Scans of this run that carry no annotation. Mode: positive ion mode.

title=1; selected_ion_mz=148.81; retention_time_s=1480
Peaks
82.52 4
84.79 3
115.78 2
116.53 100
120.87 3
130.96 2
134.45 22
148.83 17

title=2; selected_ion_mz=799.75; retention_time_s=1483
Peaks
535.41 27
603.96 33
609.77 38
652.03 40
685.14 63
686.04 100
753.07 25
776.93 37
779.79 30
799.85 32

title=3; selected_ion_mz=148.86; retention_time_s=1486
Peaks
102.78 4
115.85 6
116.59 100
129.66 7
131.66 3
134.51 19
148.87 34

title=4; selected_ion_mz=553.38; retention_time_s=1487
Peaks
357.61 54
362.57 24
479.99 30
480.80 20
519.28 34
522.12 50
535.12 27
536.26 18
538.63 32
553.04 100

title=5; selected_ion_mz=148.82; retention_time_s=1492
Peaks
103.51 3
116.53 100
129.85 6
130.77 7
133.72 2
134.49 25
148.66 31

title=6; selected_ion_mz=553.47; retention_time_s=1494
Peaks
358.87 24
398.08 49
425.29 42
438.88 39
466.66 24
480.17 25
483.69 27
489.64 49
518.30 76
553.21 100

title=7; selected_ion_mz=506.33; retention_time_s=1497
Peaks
488.07 100
506.23 14

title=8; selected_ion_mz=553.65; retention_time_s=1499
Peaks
193.18 86
417.98 60
422.09 54
426.94 65
438.82 74
480.15 63
481.13 100
502.97 69
503.79 63
550.57 73

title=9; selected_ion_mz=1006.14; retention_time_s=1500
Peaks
665.10 63
689.86 45
858.44 70
912.33 53
987.74 96
1006.38 100

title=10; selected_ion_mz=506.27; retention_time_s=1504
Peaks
488.07 100
506.21 13

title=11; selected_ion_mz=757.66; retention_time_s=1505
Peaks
281.68 19
298.41 100
358.44 31
372.33 38
428.71 36
502.71 63
535.59 54
678.61 21
729.86 35
739.69 27

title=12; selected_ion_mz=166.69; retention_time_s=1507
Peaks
80.96 9
108.86 11
119.70 27
120.82 26
134.63 100
148.63 61
149.60 28
150.41 9
152.54 55
166.88 44

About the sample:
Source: Pseudomonas aeruginosa
Mass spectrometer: LCQ Advantage
Study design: Pseudomonas aeruginosa PA14 was grown with or without the bile acid taurolithocholic acid (TLCA) to see how it alters specialized metabolism. Extracts were separated into fractions A-G and analysed by tandem MS, with media-only and media plus TLCA controls.
Treatment: taurolithocholic acid (TLCA)
Strain: PA14
Title: Biofilm inhibitor taurolithocholic acid alters colony morphology, specialized metabolism, and virulence of Pseudomonas aeruginosa
